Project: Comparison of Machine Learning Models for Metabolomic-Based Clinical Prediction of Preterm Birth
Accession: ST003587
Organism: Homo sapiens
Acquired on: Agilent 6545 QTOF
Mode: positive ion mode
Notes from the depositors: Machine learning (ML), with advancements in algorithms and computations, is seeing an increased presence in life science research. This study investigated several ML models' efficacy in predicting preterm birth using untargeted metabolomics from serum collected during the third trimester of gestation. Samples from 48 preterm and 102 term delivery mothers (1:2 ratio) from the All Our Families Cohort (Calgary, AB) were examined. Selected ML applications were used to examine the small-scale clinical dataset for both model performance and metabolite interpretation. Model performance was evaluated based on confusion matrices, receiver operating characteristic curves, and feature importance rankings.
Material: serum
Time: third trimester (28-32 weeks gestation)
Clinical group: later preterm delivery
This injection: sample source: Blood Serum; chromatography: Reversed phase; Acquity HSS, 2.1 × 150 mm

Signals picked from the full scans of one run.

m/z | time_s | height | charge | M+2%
86.097 | 64 | 1.6e3 | - | -
219.104 | 64 | 7.0e2 | - | -
93.055 | 64 | 5.8e2 | - | -
216.050 | 65 | 4.6e2 | - | -
243.083 | 66 | 8.9e2 | - | -
104.071 | 66 | 4.9e2 | - | -
100.076 | 67 | 5.9e2 | - | -
153.066 | 67 | 7.9e2 | - | -
261.022 | 67 | 2.5e3 | - | -
154.047 | 67 | 2.3e3 | - | -
98.984 | 67 | 1.9e3 | - | -
184.949 | 67 | 4.9e2 | - | -
224.936 | 68 | 5.5e2 | - | -
202.060 | 68 | 1.0e3 | - | -
133.927 | 68 | 5.6e2 | - | -
215.052 | 69 | 2.1e3 | - | -
172.956 | 69 | 6.7e2 | - | -
156.036 | 69 | 2.5e3 | - | -
131.930 | 69 | 1.6e3 | - | -
182.951 | 69 | 1.1e3 | - | -
223.048 | 69 | 1.6e3 | - | -
104.040 | 70 | 1.7e3 | - | -
209.060 | 70 | 2.9e3 | - | -
194.556 | 71 | 6.7e2 | - | -
94.018 | 71 | 8.9e2 | - | -
157.083 | 71 | 5.4e2 | - | -
238.013 | 72 | 2.1e3 | - | -
158.050 | 72 | 1.5e3 | - | -
81.010 | 72 | 1.4e3 | - | -
114.025 | 72 | 1.3e3 | - | -
88.018 | 72 | 5.3e2 | - | -
94.504 | 72 | 1.9e3 | - | -
188.000 | 72 | 1.5e3 | - | -
113.031 | 72 | 1.3e3 | - | -
85.499 | 72 | 9.4e2 | - | -
193.997 | 72 | 1.8e3 | - | -
136.048 | 73 | 1.5e3 | - | -
239.019 | 73 | 5.1e2 | - | -
213.109 | 73 | 5.7e2 | - | -
146.973 | 73 | 5.3e2 | - | -
161.041 | 73 | 4.8e2 | - | -
270.058 | 73 | 4.8e2 | - | -
132.988 | 73 | 4.7e2 | - | -
286.044 | 74 | 1.7e3 | - | -
120.014 | 74 | 1.1e3 | - | -
145.047 | 74 | 7.7e2 | - | -
198.989 | 74 | 5.7e2 | - | -
128.951 | 74 | 4.8e2 | - | -
943.988 | 74 | 4.5e2 | - | -
244.994 | 74 | 4.5e2 | - | -
86.518 | 74 | 2.4e3 | - | -
66.005 | 74 | 2.3e3 | - | -
112.991 | 74 | 1.3e3 | - | -
158.963 | 74 | 9.4e2 | - | -
132.004 | 74 | 8.7e2 | - | -
191.972 | 74 | 8.2e2 | - | -
214.141 | 75 | 1.4e3 | - | -
156.063 | 75 | 2.5e3 | - | -
313.080 | 75 | 1.5e3 | - | -
111.020 | 75 | 9.0e2 | - | -
149.046 | 75 | 8.5e2 | - | -
126.026 | 75 | 6.3e2 | - | -
391.076 | 75 | 6.3e2 | - | -
125.018 | 75 | 6.0e2 | - | -
219.084 | 75 | 3.2e3 | - | -
126.053 | 75 | 1.8e3 | - | -
140.032 | 75 | 1.2e3 | - | -
196.042 | 75 | 1.2e3 | - | -
338.999 | 75 | 8.8e2 | - | -
275.073 | 75 | 6.8e2 | - | -
249.094 | 75 | 6.7e2 | - | -
315.000 | 75 | 5.2e2 | - | -
303.030 | 75 | 4.8e2 | - | -
141.031 | 75 | 4.8e2 | - | -
152.032 | 76 | 2.1e3 | - | -
143.032 | 76 | 2.0e3 | - | -
302.119 | 76 | 2.0e3 | 1 | -
318.078 | 76 | 2.0e3 | - | -
172.040 | 76 | 1.4e3 | - | -
184.057 | 76 | 1.4e3 | - | -
124.075 | 76 | 1.4e3 | - | -
284.169 | 76 | 1.4e3 | - | -
293.169 | 76 | 1.3e3 | - | -
263.109 | 76 | 1.3e3 | - | -
116.106 | 76 | 1.1e3 | - | -
337.145 | 76 | 1.1e3 | - | -
146.091 | 76 | 1.1e3 | - | -
244.042 | 76 | 8.6e2 | - | -
324.127 | 76 | 7.6e2 | - | -
251.043 | 76 | 6.4e2 | - | -
110.070 | 76 | 6.0e2 | - | -
102.091 | 76 | 6.0e2 | - | -
143.117 | 76 | 6.0e2 | - | -
290.085 | 76 | 5.7e2 | - | -
170.117 | 76 | 5.3e2 | - | -
226.045 | 76 | 5.2e2 | - | -
245.151 | 76 | 5.1e2 | - | -
190.143 | 76 | 4.8e2 | - | -
155.045 | 76 | 4.7e2 | - | -
224.089 | 76 | 4.5e2 | - | -
160.133 | 76 | 3.0e3 | - | -
176.091 | 76 | 2.9e3 | 1 | -
146.081 | 76 | 2.3e3 | - | -
216.096 | 76 | 2.3e3 | 1 | -
128.070 | 76 | 1.8e3 | - | -
230.063 | 76 | 1.7e3 | - | -
158.117 | 76 | 1.7e3 | - | -
186.112 | 76 | 1.6e3 | - | -
102.127 | 76 | 1.5e3 | - | -
161.597 | 76 | 1.5e3 | - | -
305.083 | 76 | 1.4e3 | 1 | -
172.096 | 76 | 1.3e3 | - | -
221.094 | 76 | 1.3e3 | - | -
240.084 | 76 | 1.3e3 | - | -
152.069 | 76 | 1.2e3 | - | -
147.076 | 76 | 1.2e3 | - | -
84.044 | 76 | 1.2e3 | - | -
191.021 | 76 | 1.1e3 | - | -
246.097 | 76 | 1.1e3 | - | -
156.101 | 76 | 1.1e3 | - | -
381.135 | 76 | 1.0e3 | - | -
171.149 | 76 | 1.0e3 | - | -
132.065 | 76 | 9.8e2 | - | -
299.195 | 76 | 9.7e2 | - | -
187.108 | 76 | 9.7e2 | - | -
308.133 | 76 | 9.4e2 | - | -
100.075 | 76 | 9.3e2 | - | -
328.221 | 76 | 9.2e2 | - | -
201.123 | 76 | 9.2e2 | - | -
203.138 | 76 | 9.0e2 | - | -
204.123 | 76 | 8.9e2 | - | -
146.117 | 76 | 8.9e2 | - | -
203.103 | 76 | 8.8e2 | - | -
405.025 | 76 | 8.5e2 | - | -
250.128 | 76 | 8.4e2 | - | -
357.164 | 76 | 8.3e2 | - | -
206.101 | 76 | 8.2e2 | - | -
172.132 | 76 | 8.1e2 | - | -
139.050 | 76 | 7.9e2 | - | -
386.199 | 76 | 7.9e2 | - | -
277.088 | 76 | 7.5e2 | - | -
292.137 | 76 | 7.1e2 | - | -
227.103 | 76 | 7.0e2 | - | -
126.065 | 76 | 6.9e2 | - | -
228.122 | 76 | 6.3e2 | - | -
176.127 | 76 | 6.2e2 | - | -
267.058 | 76 | 5.7e2 | - | -
200.054 | 76 | 5.5e2 | - | -
315.190 | 76 | 5.4e2 | - | -
98.096 | 76 | 5.4e2 | - | -
309.165 | 76 | 5.2e2 | - | -
201.036 | 76 | 5.0e2 | - | -
184.107 | 76 | 4.9e2 | - | -
160.060 | 76 | 4.9e2 | - | -
276.069 | 76 | 4.8e2 | - | -
288.145 | 76 | 4.7e2 | - | -
224.128 | 76 | 4.7e2 | - | -
103.054 | 76 | 4.5e2 | - | -
348.164 | 76 | 4.5e2 | - | -
91.054 | 76 | 2.9e3 | - | -
311.195 | 76 | 2.9e3 | 1 | -
95.049 | 76 | 2.6e3 | - | -
232.117 | 76 | 2.4e3 | - | -
322.186 | 76 | 2.0e3 | 1 | -
160.107 | 76 | 2.0e3 | - | -
148.097 | 76 | 1.9e3 | - | -
110.059 | 76 | 1.8e3 | - | -
153.064 | 76 | 1.7e3 | - | -
174.991 | 76 | 1.7e3 | - | -
233.099 | 76 | 1.6e3 | - | -
204.062 | 76 | 1.5e3 | - | -
231.047 | 76 | 1.5e3 | - | -
234.096 | 76 | 1.5e3 | 1 | -
104.052 | 76 | 1.5e3 | - | -
186.148 | 76 | 1.4e3 | - | -
153.040 | 76 | 1.4e3 | - | -
214.107 | 76 | 1.3e3 | - | -
154.085 | 76 | 1.3e3 | - | -
242.100 | 76 | 1.2e3 | - | -
299.028 | 76 | 1.2e3 | - | -
114.055 | 76 | 1.2e3 | - | -
102.054 | 76 | 1.2e3 | - | -
226.107 | 76 | 1.1e3 | - | -
241.154 | 76 | 1.1e3 | - | -
234.132 | 76 | 1.0e3 | - | -
312.110 | 76 | 1.0e3 | - | -
216.122 | 76 | 9.9e2 | - | -
206.138 | 76 | 9.3e2 | - | -
124.085 | 76 | 9.1e2 | - | -
170.012 | 76 | 9.1e2 | - | -
171.112 | 76 | 9.1e2 | - | -
326.121 | 76 | 8.5e2 | - | -
222.132 | 76 | 8.3e2 | - | -
219.017 | 76 | 8.2e2 | - | -
259.127 | 76 | 8.0e2 | - | -
230.112 | 76 | 7.9e2 | - | -
210.111 | 76 | 7.0e2 | - | -
248.112 | 76 | 6.7e2 | - | -
450.194 | 76 | 6.5e2 | - | -
227.139 | 76 | 6.5e2 | - | -
246.133 | 76 | 6.3e2 | - | -
200.124 | 76 | 6.2e2 | - | -
162.075 | 76 | 6.0e2 | - | -
245.065 | 76 | 5.8e2 | - | -
281.185 | 76 | 5.6e2 | - | -
207.045 | 76 | 5.5e2 | - | -
190.053 | 76 | 5.4e2 | - | -
117.054 | 76 | 5.0e2 | - | -
104.070 | 76 | 4.8e2 | - | -
56.049 | 76 | 4.8e2 | - | -
319.097 | 76 | 4.8e2 | - | -
310.145 | 76 | 4.6e2 | - | -
188.127 | 77 | 3.1e3 | - | -
323.027 | 77 | 1.9e3 | - | -
261.094 | 77 | 1.9e3 | 1 | -
247.078 | 77 | 1.5e3 | - | -
305.119 | 77 | 1.4e3 | - | -
138.091 | 77 | 1.0e3 | - | -
148.039 | 77 | 9.9e2 | - | -
170.080 | 77 | 8.5e2 | - | -
318.117 | 77 | 7.4e2 | - | -
170.092 | 77 | 5.8e2 | - | -
125.071 | 77 | 5.8e2 | - | -
157.097 | 77 | 5.1e2 | - | -
287.979 | 77 | 4.9e2 | - | -
282.093 | 77 | 4.5e2 | - | -
128.106 | 77 | 4.5e2 | - | -
180.101 | 77 | 2.0e3 | - | -
289.088 | 77 | 1.5e3 | - | -
89.070 | 77 | 1.4e3 | - | -
316.135 | 77 | 8.7e2 | - | -
212.089 | 77 | 8.5e2 | - | -
211.068 | 77 | 6.5e2 | - | -
228.047 | 77 | 6.1e2 | - | -
196.095 | 77 | 5.7e2 | - | -
337.991 | 77 | 4.5e2 | - | -
209.089 | 77 | 1.4e3 | - | -
119.035 | 77 | 1.1e3 | - | -
167.079 | 77 | 1.1e3 | - | -
415.074 | 77 | 7.4e2 | - | -
176.029 | 77 | 7.2e2 | - | -
110.975 | 77 | 7.0e2 | - | -
111.053 | 77 | 6.5e2 | - | -
232.086 | 77 | 6.3e2 | - | -
235.998 | 77 | 4.8e2 | - | -
245.099 | 78 | 2.7e3 | - | -
188.092 | 78 | 1.6e3 | - | -
186.074 | 78 | 1.4e3 | - | -
185.042 | 78 | 8.2e2 | - | -
284.099 | 78 | 5.7e2 | - | -
333.045 | 78 | 5.5e2 | - | -
201.073 | 78 | 1.9e3 | - | -
176.549 | 78 | 8.6e2 | - | -
175.048 | 78 | 5.8e2 | - | -
132.025 | 78 | 5.0e2 | - | -
162.017 | 78 | 2.5e3 | - | -
226.068 | 79 | 7.2e2 | - | -
138.053 | 79 | 2.1e3 | - | -
130.525 | 79 | 6.4e2 | - | -
159.027 | 79 | 1.8e3 | - | -
337.041 | 79 | 1.4e3 | - | -
159.063 | 80 | 2.1e3 | - | -
244.994 | 80 | 1.6e3 | - | -
357.007 | 80 | 4.5e2 | - | -
215.068 | 81 | 1.5e3 | - | -
201.092 | 82 | 4.9e2 | - | -
262.095 | 82 | 4.4e2 | - | -
216.049 | 83 | 1.1e3 | - | -
161.029 | 83 | 6.8e2 | - | -
213.037 | 83 | 1.4e3 | - | -
186.037 | 83 | 8.0e2 | - | -
139.979 | 83 | 5.0e2 | - | -
94.504 | 84 | 1.2e3 | - | -
85.498 | 84 | 6.9e2 | - | -
94.065 | 84 | 4.4e2 | - | -
286.043 | 85 | 1.1e3 | - | -
134.107 | 85 | 1.1e3 | - | -
191.972 | 86 | 6.0e2 | - | -
163.018 | 86 | 5.4e2 | - | -
72.937 | 87 | 1.5e3 | - | -
244.080 | 88 | 8.4e2 | - | -
117.055 | 88 | 1.4e3 | - | -
133.535 | 88 | 5.7e2 | - | -
172.061 | 88 | 9.9e2 | - | -
137.019 | 88 | 8.7e2 | - | -
311.065 | 88 | 6.6e2 | - | -
219.017 | 89 | 1.0e3 | - | -
86.518 | 89 | 3.2e3 | - | -
269.087 | 90 | 9.2e2 | - | -
162.998 | 90 | 7.5e2 | - | -
211.068 | 90 | 4.6e2 | - | -
249.027 | 90 | 1.4e3 | - | -
175.060 | 90 | 6.1e2 | - | -
224.128 | 90 | 4.7e2 | - | -
228.084 | 90 | 2.8e3 | - | -
143.118 | 90 | 8.3e2 | - | -
171.027 | 91 | 5.6e2 | - | -
201.030 | 91 | 1.0e3 | - | -
176.029 | 91 | 5.3e2 | - | -
292.072 | 92 | 5.1e2 | - | -
277.147 | 92 | 4.5e2 | - | -
191.023 | 93 | 4.8e2 | - | -
316.135 | 93 | 1.3e3 | - | -
327.095 | 93 | 6.0e2 | - | -
282.190 | 93 | 4.9e2 | - | -
250.104 | 93 | 4.7e2 | - | -
327.190 | 93 | 8.6e2 | - | -
216.054 | 93 | 7.6e2 | - | -
176.065 | 94 | 2.5e3 | - | -
163.048 | 94 | 2.1e3 | - | -
154.085 | 94 | 1.0e3 | - | -
128.071 | 94 | 2.5e3 | - | -
365.140 | 94 | 8.5e2 | - | -
242.100 | 94 | 5.7e2 | - | -
100.076 | 94 | 5.6e2 | - | -
232.026 | 94 | 4.6e2 | - | -
109.076 | 95 | 1.4e3 | - | -
102.127 | 95 | 7.7e2 | - | -
258.109 | 95 | 4.5e2 | - | -
152.032 | 95 | 5.0e2 | - | -
260.112 | 96 | 5.2e2 | - | -
258.095 | 96 | 5.2e2 | - | -
190.107 | 97 | 4.5e2 | - | -
98.060 | 97 | 5.9e2 | - | -
178.010 | 97 | 5.8e2 | - | -
167.079 | 98 | 1.1e3 | - | -
234.133 | 98 | 4.5e2 | - | -
200.061 | 98 | 1.3e3 | - | -
241.068 | 100 | 1.3e3 | - | -
88.932 | 100 | 7.6e2 | - | -
251.136 | 100 | 5.7e2 | - | -
144.113 | 100 | 5.0e2 | - | -
150.052 | 101 | 2.3e3 | - | -
193.997 | 101 | 2.2e3 | - | -
203.089 | 101 | 1.3e3 | - | -
123.536 | 101 | 4.9e2 | - | -
245.099 | 102 | 1.7e3 | - | -
88.075 | 102 | 1.1e3 | - | -
117.074 | 102 | 4.8e2 | - | -
153.066 | 102 | 3.1e3 | 1 | -
204.123 | 102 | 1.0e3 | - | -
182.985 | 102 | 1.2e3 | - | -
97.968 | 102 | 9.1e2 | - | -
185.078 | 103 | 2.0e3 | - | -
98.026 | 103 | 7.2e2 | - | -
146.118 | 103 | 7.5e2 | - | -
164.107 | 103 | 4.7e2 | - | -
185.042 | 103 | 5.7e2 | - | -
225.123 | 104 | 5.1e2 | - | -
175.060 | 104 | 2.5e3 | - | -
323.064 | 104 | 9.1e2 | - | -
152.069 | 104 | 2.5e3 | - | -
162.036 | 104 | 1.8e3 | - | -
168.063 | 105 | 2.8e3 | - | -
184.058 | 105 | 2.5e3 | - | -
165.063 | 105 | 1.0e3 | - | -
183.063 | 105 | 6.6e2 | - | -
240.084 | 105 | 5.2e2 | - | -
237.035 | 105 | 1.3e3 | - | -
173.042 | 105 | 5.3e2 | - | -
87.028 | 105 | 4.9e2 | - | -
197.079 | 105 | 4.6e2 | - | -
155.068 | 106 | 1.9e3 | - | -
190.046 | 106 | 8.1e2 | - | -
150.022 | 106 | 7.4e2 | - | -
253.068 | 106 | 6.7e2 | - | -
166.047 | 106 | 6.2e2 | - | -
196.058 | 106 | 5.5e2 | - | -
143.001 | 106 | 5.0e2 | - | -
69.515 | 106 | 4.8e2 | - | -
133.052 | 106 | 2.4e3 | - | -
107.966 | 106 | 6.1e2 | - | -
179.079 | 106 | 5.8e2 | - | -
314.120 | 106 | 5.3e2 | - | -
118.028 | 106 | 4.7e2 | - | -
170.079 | 106 | 9.8e2 | - | -
97.991 | 106 | 8.8e2 | - | -
395.058 | 106 | 7.5e2 | - | -
107.541 | 106 | 7.3e2 | - | -
56.965 | 106 | 6.2e2 | - | -
219.054 | 107 | 1.1e3 | - | -
361.077 | 107 | 1.0e3 | - | -
275.047 | 107 | 9.8e2 | - | -
190.108 | 107 | 4.5e2 | - | -
109.023 | 107 | 1.0e3 | - | -
327.095 | 107 | 9.8e2 | - | -
69.033 | 107 | 8.9e2 | - | -
184.028 | 107 | 8.2e2 | - | -
247.049 | 107 | 8.0e2 | - | -
293.054 | 107 | 6.5e2 | - | -
210.989 | 107 | 6.3e2 | - | -
233.099 | 107 | 5.1e2 | - | -
169.058 | 107 | 4.6e2 | - | -
269.030 | 107 | 1.0e3 | - | -
281.053 | 107 | 6.2e2 | - | -
320.025 | 107 | 5.6e2 | - | -
181.989 | 107 | 5.2e2 | - | -
166.018 | 108 | 8.3e2 | - | -
217.038 | 108 | 4.6e2 | - | -
303.035 | 108 | 7.5e2 | - | -
